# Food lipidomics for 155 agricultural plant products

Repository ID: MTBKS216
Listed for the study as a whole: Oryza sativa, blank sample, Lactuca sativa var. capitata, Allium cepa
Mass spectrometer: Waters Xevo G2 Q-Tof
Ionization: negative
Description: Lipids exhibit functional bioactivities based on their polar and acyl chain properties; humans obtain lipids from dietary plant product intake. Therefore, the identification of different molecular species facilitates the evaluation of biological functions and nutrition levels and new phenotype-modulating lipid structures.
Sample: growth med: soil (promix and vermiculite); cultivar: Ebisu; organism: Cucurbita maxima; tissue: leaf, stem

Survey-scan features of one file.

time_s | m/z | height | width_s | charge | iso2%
828 | 189.857 | 2.1e2 | 4 | - | -
829 | 166.906 | 3.4e2 | 3 | - | -
829 | 197.810 | 3.0e2 | 4 | - | -
829 | 160.842 | 3.7e2 | 4 | - | -
830 | 691.438 | 2.0e2 | 2 | - | -
830 | 234.761 | 4.0e2 | 1 | - | -
830 | 320.716 | 3.7e2 | 3 | - | -
830 | 280.735 | 2.8e2 | 2 | - | -
830 | 178.978 | 2.8e2 | 5 | - | -
830 | 276.736 | 2.5e2 | 3 | - | -
831 | 210.896 | 3.1e2 | 3 | - | -
831 | 168.905 | 3.6e2 | 4 | - | -
831 | 206.973 | 2.8e2 | 3 | - | -
831 | 123.056 | 2.7e2 | 1 | - | -
831 | 195.809 | 2.1e2 | 3 | - | -
831 | 184.922 | 3.8e2 | 3 | - | -
831 | 144.881 | 3.4e2 | 2 | - | -
831 | 228.978 | 2.9e2 | 3 | - | -
831 | 187.860 | 2.9e2 | 5 | - | -
832 | 162.838 | 5.6e2 | 3 | - | -
832 | 210.949 | 5.3e2 | 4 | - | -
832 | 234.757 | 4.0e2 | 2 | - | -
832 | 174.957 | 3.2e2 | 2 | - | -
832 | 141.871 | 2.3e2 | 1 | - | -
833 | 278.742 | 2.6e2 | 2 | - | -
833 | 693.460 | 2.2e2 | 2 | - | -
833 | 669.455 | 3.8e2 | 7 | 1 | -
833 | 234.762 | 5.2e2 | 1 | - | -
833 | 232.761 | 4.5e2 | 2 | - | -
833 | 276.741 | 3.5e2 | 2 | - | -
833 | 166.910 | 2.3e2 | 3 | - | -
833 | 146.932 | 2.0e2 | 2 | - | -
834 | 160.841 | 4.8e2 | 1 | - | -
834 | 230.765 | 3.8e2 | 4 | - | -
834 | 230.771 | 3.4e2 | 2 | - | -
834 | 168.903 | 3.4e2 | 2 | - | -
834 | 252.994 | 2.1e2 | 4 | - | -
834 | 174.951 | 2.1e2 | 2 | - | -
834 | 180.841 | 7.8e2 | 6 | - | -
834 | 142.885 | 2.6e2 | 1 | - | -
835 | 195.810 | 2.1e2 | 2 | - | -
835 | 324.716 | 2.8e2 | 2 | - | -
835 | 219.845 | 3.0e2 | 4 | - | -
835 | 180.837 | 6.0e2 | 2 | - | -
836 | 320.717 | 3.4e2 | 5 | - | -
836 | 210.900 | 2.4e2 | 4 | - | -
836 | 166.906 | 2.0e2 | 4 | - | -
836 | 134.039 | 2.2e2 | 3 | - | -
836 | 341.050 | 3.8e2 | 1 | - | -
837 | 162.839 | 4.5e2 | 3 | - | -
837 | 322.718 | 2.7e2 | 3 | - | -
837 | 137.007 | 2.6e2 | 2 | - | -
837 | 221.842 | 2.9e2 | 4 | - | -
837 | 205.940 | 2.1e2 | 2 | - | -
837 | 168.907 | 2.1e2 | 2 | - | -
838 | 228.979 | 2.5e2 | 1 | - | -
838 | 178.979 | 2.4e2 | 4 | - | -
838 | 142.883 | 2.2e2 | 2 | - | -
838 | 109.042 | 6.8e2 | 2 | - | -
839 | 143.863 | 4.2e2 | 1 | - | -
839 | 187.865 | 2.8e2 | 1 | - | -
839 | 141.873 | 6.5e2 | 1 | - | -
839 | 232.761 | 3.4e2 | 1 | - | -
839 | 137.009 | 2.4e2 | 1 | - | -
839 | 197.808 | 2.5e2 | 3 | - | -
839 | 184.916 | 2.5e2 | 2 | - | -
839 | 253.994 | 4.3e2 | 1 | - | -
840 | 278.737 | 3.6e2 | 3 | - | -
840 | 166.909 | 2.8e2 | 4 | - | -
840 | 252.992 | 3.6e2 | 2 | - | -
840 | 322.711 | 2.3e2 | 2 | - | -
840 | 320.718 | 4.8e2 | 3 | - | -
840 | 187.860 | 4.1e2 | 1 | - | -
840 | 184.922 | 4.0e2 | 1 | - | -
840 | 174.958 | 3.0e2 | 2 | - | -
841 | 180.838 | 5.2e2 | 2 | - | -
841 | 278.742 | 4.7e2 | 3 | - | -
841 | 162.841 | 3.2e2 | 3 | - | -
841 | 109.039 | 6.6e2 | 6 | - | -
841 | 178.975 | 2.6e2 | 5 | - | -
841 | 295.044 | 2.2e2 | 2 | - | -
841 | 276.741 | 4.3e2 | 2 | - | -
842 | 144.882 | 4.0e2 | 2 | - | -
842 | 136.864 | 4.1e2 | 10 | - | -
842 | 210.894 | 2.4e2 | 1 | - | -
842 | 232.763 | 4.3e2 | 3 | - | -
842 | 123.055 | 3.1e2 | 1 | - | -
842 | 228.980 | 2.4e2 | 2 | - | -
843 | 234.762 | 3.2e2 | 4 | - | -
843 | 320.714 | 4.3e2 | 2 | - | -
843 | 137.006 | 3.1e2 | 2 | - | -
843 | 691.437 | 2.5e2 | 3 | - | -
843 | 669.459 | 4.0e2 | 2 | - | -
843 | 160.841 | 3.8e2 | 8 | - | -
843 | 219.848 | 2.9e2 | 4 | - | -
843 | 109.043 | 5.3e2 | 2 | - | -
843 | 276.737 | 3.2e2 | 2 | - | -
844 | 187.864 | 4.8e2 | 2 | - | -
844 | 142.883 | 3.4e2 | 2 | - | -
844 | 123.901 | 2.2e2 | 1 | - | -
844 | 669.442 | 2.5e2 | 3 | - | -
844 | 136.862 | 4.3e2 | 5 | - | -
844 | 322.717 | 2.7e2 | 2 | - | -
845 | 160.839 | 5.2e2 | 1 | - | -
845 | 219.843 | 3.4e2 | 2 | - | -
845 | 341.051 | 2.9e2 | 2 | - | -
845 | 106.041 | 2.8e2 | 3 | - | -
845 | 189.859 | 2.8e2 | 7 | - | -
845 | 137.012 | 2.0e2 | 2 | - | -
845 | 142.879 | 2.1e2 | 2 | - | -
846 | 232.761 | 5.1e2 | 1 | - | -
846 | 184.915 | 3.1e2 | 2 | - | -
846 | 187.858 | 4.6e2 | 4 | - | -
846 | 143.864 | 3.6e2 | 1 | - | -
846 | 162.838 | 3.6e2 | 5 | - | -
846 | 195.811 | 2.9e2 | 2 | - | -
847 | 180.840 | 6.1e2 | 7 | - | -
847 | 109.043 | 5.8e2 | 2 | - | -
847 | 230.771 | 2.1e2 | 2 | - | -
848 | 142.882 | 2.8e2 | 2 | - | -
848 | 228.981 | 2.7e2 | 2 | - | -
848 | 324.709 | 2.0e2 | 5 | - | -
848 | 106.042 | 2.6e2 | 1 | - | -
848 | 160.844 | 3.8e2 | 1 | - | -
848 | 210.901 | 2.9e2 | 2 | - | -
849 | 210.949 | 8.2e2 | 3 | - | -
849 | 166.908 | 4.8e2 | 2 | - | -
849 | 178.979 | 2.7e2 | 4 | - | -
849 | 144.883 | 2.9e2 | 5 | - | -
850 | 180.838 | 5.5e2 | 3 | - | -
851 | 160.841 | 5.1e2 | 4 | - | -
851 | 189.858 | 2.7e2 | 3 | - | -
851 | 320.714 | 6.5e2 | 2 | - | -
851 | 197.807 | 2.6e2 | 3 | - | -
851 | 234.758 | 2.6e2 | 5 | - | -
852 | 137.009 | 3.8e2 | 2 | - | -
852 | 142.882 | 2.1e2 | 6 | - | -
852 | 162.838 | 4.8e2 | 2 | - | -
852 | 276.739 | 4.7e2 | 2 | - | -
852 | 106.039 | 3.8e2 | 2 | - | -
852 | 298.994 | 3.6e2 | 2 | - | -
853 | 232.763 | 4.6e2 | 3 | - | -
853 | 278.741 | 4.5e2 | 2 | - | -
853 | 295.042 | 3.4e2 | 5 | - | -
853 | 123.055 | 3.4e2 | 1 | - | -
853 | 230.765 | 2.4e2 | 1 | - | -
853 | 160.838 | 2.8e2 | 2 | - | -
853 | 136.862 | 5.5e2 | 3 | - | -
853 | 141.865 | 4.5e2 | 4 | - | -
853 | 144.880 | 2.3e2 | 2 | - | -
853 | 178.977 | 3.7e2 | 1 | - | -
854 | 137.031 | 3.4e2 | 2 | - | -
854 | 106.043 | 2.7e2 | 3 | - | -
854 | 187.860 | 3.5e2 | 3 | - | -
854 | 234.760 | 4.0e2 | 4 | - | -
855 | 160.843 | 3.8e2 | 6 | - | -
855 | 276.742 | 4.7e2 | 1 | - | -
855 | 219.843 | 2.9e2 | 4 | - | -
855 | 189.857 | 2.6e2 | 1 | - | -
855 | 299.006 | 2.1e2 | 2 | - | -
855 | 142.876 | 2.1e2 | 2 | - | -
856 | 184.919 | 2.2e2 | 2 | - | -
856 | 274.743 | 2.0e2 | 4 | - | -
856 | 166.905 | 2.2e2 | 2 | - | -
856 | 102.946 | 3.2e2 | 2 | - | -
856 | 256.953 | 2.9e2 | 4 | - | -
856 | 168.886 | 2.5e2 | 1 | - | -
856 | 221.842 | 2.3e2 | 3 | - | -
857 | 106.032 | 4.5e2 | 2 | - | -
857 | 168.905 | 2.4e2 | 2 | - | -
857 | 144.882 | 6.7e2 | 2 | - | -
857 | 671.472 | 2.4e2 | 2 | - | -
857 | 276.740 | 5.6e2 | 2 | - | -
858 | 206.973 | 2.5e2 | 3 | - | -
859 | 232.763 | 3.9e2 | 5 | - | -
859 | 318.718 | 2.5e2 | 2 | - | -
859 | 189.851 | 2.2e2 | 2 | - | -
859 | 176.846 | 7.8e2 | 2 | - | -
859 | 184.952 | 3.6e2 | 3 | - | -
859 | 320.713 | 2.9e2 | 5 | - | -
859 | 142.886 | 2.2e2 | 2 | - | -
859 | 252.996 | 3.1e2 | 2 | - | -
859 | 219.848 | 2.2e2 | 4 | - | -
860 | 278.737 | 3.7e2 | 3 | - | -
860 | 197.809 | 2.7e2 | 2 | - | -
860 | 669.454 | 2.5e2 | 5 | - | -
860 | 221.844 | 2.6e2 | 2 | - | -
860 | 187.862 | 6.1e2 | 2 | - | -
860 | 134.034 | 2.6e2 | 3 | - | -
861 | 176.843 | 8.2e2 | 9 | - | -
861 | 195.811 | 2.0e2 | 3 | - | -
861 | 210.950 | 6.8e2 | 5 | - | -
861 | 341.046 | 3.3e2 | 5 | - | -
861 | 141.866 | 2.9e2 | 3 | - | -
861 | 180.843 | 5.7e2 | 2 | - | -
861 | 137.012 | 3.2e2 | 2 | - | -
861 | 189.856 | 3.1e2 | 5 | - | -
862 | 132.866 | 5.7e2 | 3 | - | -
862 | 234.759 | 5.0e2 | 1 | - | -
862 | 219.843 | 5.7e2 | 1 | - | -
862 | 109.042 | 5.0e2 | 4 | - | -
862 | 341.051 | 2.8e2 | 3 | - | -
862 | 109.040 | 8.2e2 | 2 | - | -
862 | 228.983 | 2.8e2 | 4 | - | -
862 | 206.974 | 2.5e2 | 3 | - | -
862 | 182.952 | 2.0e2 | 2 | - | -
863 | 669.445 | 3.4e2 | 2 | - | -
863 | 166.907 | 2.3e2 | 5 | - | -
863 | 164.836 | 3.0e2 | 2 | - | -
863 | 206.969 | 3.9e2 | 2 | - | -
864 | 210.948 | 6.5e2 | 2 | - | -
864 | 184.919 | 3.1e2 | 2 | - | -
864 | 160.841 | 4.2e2 | 3 | - | -
864 | 693.442 | 2.4e2 | 2 | - | -
865 | 232.758 | 5.0e2 | 3 | - | -
865 | 162.845 | 7.1e2 | 2 | - | -
865 | 187.859 | 6.9e2 | 2 | - | -
865 | 142.882 | 2.4e2 | 4 | - | -
865 | 166.911 | 2.4e2 | 5 | - | -
865 | 137.013 | 3.3e2 | 2 | - | -
865 | 298.999 | 2.8e2 | 2 | - | -
865 | 210.951 | 5.6e2 | 2 | - | -
865 | 221.847 | 2.0e2 | 2 | - | -
866 | 223.796 | 3.3e2 | 2 | - | -
866 | 162.835 | 4.4e2 | 2 | - | -
866 | 164.836 | 3.0e2 | 2 | - | -
866 | 232.768 | 3.0e2 | 2 | - | -
867 | 143.866 | 2.3e2 | 3 | - | -
867 | 141.870 | 2.1e2 | 3 | - | -
867 | 144.880 | 2.6e2 | 3 | - | -
867 | 168.905 | 2.7e2 | 1 | - | -
868 | 162.840 | 3.9e2 | 5 | - | -
868 | 219.846 | 2.4e2 | 3 | - | -
868 | 148.054 | 2.1e2 | 2 | - | -
868 | 109.042 | 7.2e2 | 3 | - | -
868 | 136.051 | 2.8e2 | 3 | - | -
868 | 256.950 | 3.1e2 | 4 | - | -
869 | 189.857 | 7.7e2 | 2 | - | -
869 | 230.766 | 5.0e2 | 1 | - | -
